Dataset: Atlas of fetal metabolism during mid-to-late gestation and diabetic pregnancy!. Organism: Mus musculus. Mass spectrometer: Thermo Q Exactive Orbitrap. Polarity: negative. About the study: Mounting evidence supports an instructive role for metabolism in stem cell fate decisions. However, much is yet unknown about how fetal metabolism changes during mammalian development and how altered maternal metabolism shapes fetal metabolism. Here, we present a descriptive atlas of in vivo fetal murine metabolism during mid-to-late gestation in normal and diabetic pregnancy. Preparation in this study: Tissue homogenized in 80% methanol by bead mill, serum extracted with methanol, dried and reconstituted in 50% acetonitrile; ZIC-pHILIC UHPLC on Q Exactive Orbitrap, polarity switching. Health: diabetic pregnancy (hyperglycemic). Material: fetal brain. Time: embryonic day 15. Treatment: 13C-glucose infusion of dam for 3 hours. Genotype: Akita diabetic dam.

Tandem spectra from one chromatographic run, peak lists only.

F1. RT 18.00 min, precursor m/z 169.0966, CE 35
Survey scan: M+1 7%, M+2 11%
above 60% of base peak at m/z 169.097.
5-25% at m/z 71.012	82.906	113.120	125.095.
below 5% at m/z 53.986.

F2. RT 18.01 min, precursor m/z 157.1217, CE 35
above 60% of base peak at m/z 90.970	157.122.
5-25% at m/z 113.059.
below 5% at m/z 53.987	54.083	77.058	80.894	90.052	94.991	113.095	134.971	145.903	152.043.

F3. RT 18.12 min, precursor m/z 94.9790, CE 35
above 60% of base peak at m/z 76.968	94.979.

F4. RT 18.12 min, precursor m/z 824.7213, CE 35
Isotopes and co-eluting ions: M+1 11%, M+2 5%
above 60% of base peak at m/z 612.794.
25-60% at m/z 119.134	166.053	202.854	326.945	331.356	346.316	365.026	506.829	625.502	650.155	736.760.
5-25% at m/z 114.851.

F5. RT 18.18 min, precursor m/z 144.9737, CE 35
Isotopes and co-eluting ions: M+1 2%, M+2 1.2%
above 60% of base peak at m/z 56.994.
5-25% at m/z 60.992	100.984.
below 5% at m/z 99.041.

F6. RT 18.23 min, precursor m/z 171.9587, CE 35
above 60% of base peak at m/z 154.946.
25-60% at m/z 154.958.
5-25% at m/z 56.030	57.041	65.995.

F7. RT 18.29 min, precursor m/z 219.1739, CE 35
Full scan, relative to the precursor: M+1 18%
above 60% of base peak at m/z 219.174.
below 5% at m/z 219.096	219.139	219.218	219.263.

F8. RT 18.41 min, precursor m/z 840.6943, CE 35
above 60% of base peak at m/z 127.058	218.894	600.416	733.626.

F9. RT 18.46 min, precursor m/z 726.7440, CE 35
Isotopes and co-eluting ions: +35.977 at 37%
above 60% of base peak at m/z 60.991	138.990	253.760.
25-60% at m/z 57.036.

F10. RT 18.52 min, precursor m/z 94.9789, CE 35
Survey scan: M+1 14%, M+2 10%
above 60% of base peak at m/z 76.968	94.979.

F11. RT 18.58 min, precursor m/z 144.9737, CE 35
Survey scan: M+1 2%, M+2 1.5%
above 60% of base peak at m/z 56.994.
5-25% at m/z 60.992	100.984.
below 5% at m/z 99.041.

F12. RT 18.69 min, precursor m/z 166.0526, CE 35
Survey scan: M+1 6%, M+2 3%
above 60% of base peak at m/z 166.053.
25-60% at m/z 79.956	122.966.
5-25% at m/z 60.992	68.994	140.976.
below 5% at m/z 56.994	80.963	96.987	114.963	122.031.

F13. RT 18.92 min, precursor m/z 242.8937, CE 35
above 60% of base peak at m/z 60.992.
25-60% at m/z 154.914.
5-25% at m/z 59.012	172.924	198.903.
below 5% at m/z 60.080	68.077	109.095	144.908	168.192.

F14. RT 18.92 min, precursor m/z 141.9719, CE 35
above 60% of base peak at m/z 97.982.
25-60% at m/z 60.992	97.963.
5-25% at m/z 57.908	78.998.

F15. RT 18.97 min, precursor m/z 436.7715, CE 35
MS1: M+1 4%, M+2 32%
above 60% of base peak at m/z 236.860.
below 5% at m/z 72.968	254.870.

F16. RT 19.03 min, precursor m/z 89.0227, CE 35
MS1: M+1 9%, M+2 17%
above 60% of base peak at m/z 89.023.
below 5% at m/z 57.477	62.773	71.012	72.526	81.613.

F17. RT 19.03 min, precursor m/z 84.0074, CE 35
above 60% of base peak at m/z 67.183	73.914	79.204.

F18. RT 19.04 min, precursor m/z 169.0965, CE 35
above 60% of base peak at m/z 169.097.
5-25% at m/z 71.012	78.957	102.943	125.095	140.070	142.122	145.163.

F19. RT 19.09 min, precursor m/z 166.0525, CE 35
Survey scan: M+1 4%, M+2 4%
above 60% of base peak at m/z 166.053.
25-60% at m/z 79.956.
5-25% at m/z 68.994	122.966.
below 5% at m/z 60.991	80.963	122.031	140.976.

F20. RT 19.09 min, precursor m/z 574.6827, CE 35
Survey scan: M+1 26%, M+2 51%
above 60% of base peak at m/z 236.860.
5-25% at m/z 374.771.
below 5% at m/z 60.992	72.968	154.843.

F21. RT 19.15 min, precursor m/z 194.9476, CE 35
above 60% of base peak at m/z 94.991.
5-25% at m/z 91.244	150.946.
below 5% at m/z 91.239	119.133.

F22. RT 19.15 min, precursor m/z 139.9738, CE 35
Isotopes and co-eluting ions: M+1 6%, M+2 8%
above 60% of base peak at m/z 95.984.
25-60% at m/z 60.992.
5-25% at m/z 56.994	72.968	74.992	78.957.
below 5% at m/z 51.916	65.886	106.857.

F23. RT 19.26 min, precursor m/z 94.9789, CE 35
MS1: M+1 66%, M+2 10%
above 60% of base peak at m/z 76.968	94.979.

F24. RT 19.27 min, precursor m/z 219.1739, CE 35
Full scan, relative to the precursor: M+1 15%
above 60% of base peak at m/z 219.174.
below 5% at m/z 60.992	156.912.

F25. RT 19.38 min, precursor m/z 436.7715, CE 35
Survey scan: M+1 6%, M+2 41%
above 60% of base peak at m/z 236.860.
below 5% at m/z 72.968	254.869.

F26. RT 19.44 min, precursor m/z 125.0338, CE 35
above 60% of base peak at m/z 54.652	89.158	98.423	102.289.

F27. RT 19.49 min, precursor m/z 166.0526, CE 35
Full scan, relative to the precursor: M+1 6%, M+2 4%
above 60% of base peak at m/z 166.053.
25-60% at m/z 79.956.
5-25% at m/z 68.994.
below 5% at m/z 80.963	122.966.

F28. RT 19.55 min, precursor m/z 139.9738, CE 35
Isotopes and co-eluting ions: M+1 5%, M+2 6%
above 60% of base peak at m/z 95.984.
25-60% at m/z 60.992.
5-25% at m/z 72.968	74.992	78.957	79.061.

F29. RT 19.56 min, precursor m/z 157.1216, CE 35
above 60% of base peak at m/z 74.992	157.122.
5-25% at m/z 60.991	75.993	90.970	113.059.
below 5% at m/z 56.994	58.008	94.979	102.054.

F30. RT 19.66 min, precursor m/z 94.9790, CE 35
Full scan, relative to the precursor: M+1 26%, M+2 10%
above 60% of base peak at m/z 76.968	94.979.

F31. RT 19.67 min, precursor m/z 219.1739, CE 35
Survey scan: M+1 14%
above 60% of base peak at m/z 219.174.
below 5% at m/z 60.991.

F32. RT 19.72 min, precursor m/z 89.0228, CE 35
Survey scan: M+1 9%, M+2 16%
above 60% of base peak at m/z 89.023.
below 5% at m/z 59.012	71.012	73.010	75.025.

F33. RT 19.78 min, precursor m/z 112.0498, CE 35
above 60% of base peak at m/z 68.994	112.050.
5-25% at m/z 69.033	91.925.

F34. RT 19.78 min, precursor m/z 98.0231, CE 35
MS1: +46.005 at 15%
above 60% of base peak at m/z 98.023.
below 5% at m/z 50.621	53.409	54.367	54.513	55.123	58.096	66.876	84.377.

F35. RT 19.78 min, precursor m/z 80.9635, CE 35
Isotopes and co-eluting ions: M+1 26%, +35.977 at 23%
above 60% of base peak at m/z 80.964.
below 5% at m/z 56.904	75.989.

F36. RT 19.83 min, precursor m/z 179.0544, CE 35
above 60% of base peak at m/z 78.958	90.922	94.991	108.932	161.044	179.054.
25-60% at m/z 53.902	87.007	88.115	90.970	121.027	125.022	134.912	134.971	153.062.

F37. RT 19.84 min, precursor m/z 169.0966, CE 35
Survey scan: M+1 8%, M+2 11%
above 60% of base peak at m/z 169.097.
5-25% at m/z 71.012	125.095.
below 5% at m/z 87.109	87.930	89.113.

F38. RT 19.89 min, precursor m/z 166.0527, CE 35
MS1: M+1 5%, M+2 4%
above 60% of base peak at m/z 166.053.
25-60% at m/z 79.956.
5-25% at m/z 68.994.
below 5% at m/z 80.963	122.966	140.976.

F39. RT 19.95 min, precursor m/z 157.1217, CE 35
above 60% of base peak at m/z 74.992	90.970	157.122.
5-25% at m/z 75.993	113.059.
below 5% at m/z 67.081	85.921.

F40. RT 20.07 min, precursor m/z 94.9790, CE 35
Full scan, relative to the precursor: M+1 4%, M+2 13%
above 60% of base peak at m/z 76.968	94.979.

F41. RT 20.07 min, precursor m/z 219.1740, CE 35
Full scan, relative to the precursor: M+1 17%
above 60% of base peak at m/z 219.174.
below 5% at m/z 219.093	219.139	219.219	219.267.

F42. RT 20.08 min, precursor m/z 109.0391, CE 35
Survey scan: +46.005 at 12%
above 60% of base peak at m/z 54.589	68.984	79.674	84.083	106.368.

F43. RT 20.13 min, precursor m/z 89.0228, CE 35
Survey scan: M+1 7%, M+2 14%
above 60% of base peak at m/z 89.023.
below 5% at m/z 59.012	59.941	71.012	73.010.

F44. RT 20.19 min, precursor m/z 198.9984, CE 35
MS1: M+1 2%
above 60% of base peak at m/z 128.995.
5-25% at m/z 58.992	60.992	68.994	146.986	154.958.
below 5% at m/z 78.957	154.914.

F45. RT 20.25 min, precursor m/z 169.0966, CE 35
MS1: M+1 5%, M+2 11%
above 60% of base peak at m/z 169.096.
5-25% at m/z 59.939	71.013	80.081	152.890.

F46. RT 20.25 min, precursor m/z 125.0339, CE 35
above 60% of base peak at m/z 125.034.
25-60% at m/z 56.119	56.239	73.670.

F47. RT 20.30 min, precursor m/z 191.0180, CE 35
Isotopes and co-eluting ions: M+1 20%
above 60% of base peak at m/z 87.007	111.007.
25-60% at m/z 85.028.
5-25% at m/z 63.066	85.874	164.939	166.053	168.959.

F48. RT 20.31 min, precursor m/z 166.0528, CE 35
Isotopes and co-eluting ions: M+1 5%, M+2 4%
above 60% of base peak at m/z 166.053.
25-60% at m/z 79.956.
5-25% at m/z 68.994.
below 5% at m/z 60.992	80.964	122.966	140.976.

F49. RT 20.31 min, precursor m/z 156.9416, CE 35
above 60% of base peak at m/z 90.970.
5-25% at m/z 74.992	156.942.
below 5% at m/z 113.059	133.016	139.076.

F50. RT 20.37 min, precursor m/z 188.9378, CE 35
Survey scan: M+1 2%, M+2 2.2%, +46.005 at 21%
above 60% of base peak at m/z 56.994	188.938.
5-25% at m/z 59.984	114.963	148.960.
below 5% at m/z 51.030	56.055	99.041	102.054	131.891	155.034.

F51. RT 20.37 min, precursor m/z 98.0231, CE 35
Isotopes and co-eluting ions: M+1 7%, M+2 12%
above 60% of base peak at m/z 98.023.
below 5% at m/z 54.869	56.883	58.043.

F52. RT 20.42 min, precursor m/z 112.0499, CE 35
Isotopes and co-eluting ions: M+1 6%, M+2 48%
above 60% of base peak at m/z 112.050.
25-60% at m/z 68.994.
5-25% at m/z 53.559	58.642	60.545	79.243	83.062	83.334	94.651.
below 5% at m/z 51.559	62.722.

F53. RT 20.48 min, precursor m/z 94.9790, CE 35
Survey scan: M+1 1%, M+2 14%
above 60% of base peak at m/z 76.968	94.979.

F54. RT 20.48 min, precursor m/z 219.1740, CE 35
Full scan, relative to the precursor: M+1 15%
above 60% of base peak at m/z 219.174.
below 5% at m/z 219.078	219.101	219.219	219.257.

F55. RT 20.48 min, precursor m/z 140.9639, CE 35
above 60% of base peak at m/z 74.992.
5-25% at m/z 56.994	75.993.
below 5% at m/z 122.966	140.963.

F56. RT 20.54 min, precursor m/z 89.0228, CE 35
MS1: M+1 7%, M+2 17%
above 60% of base peak at m/z 89.023.
below 5% at m/z 64.890	71.012.

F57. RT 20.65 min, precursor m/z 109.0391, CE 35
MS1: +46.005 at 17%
above 60% of base peak at m/z 57.823	59.685	79.459	84.832	88.192	100.150.

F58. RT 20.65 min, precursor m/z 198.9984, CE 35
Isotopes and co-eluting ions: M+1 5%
above 60% of base peak at m/z 128.995.
25-60% at m/z 68.994.
5-25% at m/z 58.992	78.957	146.986	154.958.
below 5% at m/z 128.955	180.955.

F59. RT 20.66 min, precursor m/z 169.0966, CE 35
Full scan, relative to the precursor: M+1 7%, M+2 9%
above 60% of base peak at m/z 169.096.
5-25% at m/z 61.056	71.012	94.991	125.095.

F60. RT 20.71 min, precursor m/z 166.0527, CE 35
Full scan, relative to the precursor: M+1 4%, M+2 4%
above 60% of base peak at m/z 166.053.
25-60% at m/z 79.956.
5-25% at m/z 68.994	122.966.
below 5% at m/z 60.992	80.964	140.976.

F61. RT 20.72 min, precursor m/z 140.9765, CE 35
above 60% of base peak at m/z 74.992.
5-25% at m/z 75.993.
below 5% at m/z 56.994	133.136.

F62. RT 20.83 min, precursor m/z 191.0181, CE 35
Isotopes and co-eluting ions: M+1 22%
above 60% of base peak at m/z 87.007	111.007	164.939.
25-60% at m/z 85.028	168.961.
5-25% at m/z 53.026	53.978	57.033	76.106.

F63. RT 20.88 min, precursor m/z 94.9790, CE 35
above 60% of base peak at m/z 76.968	94.979.
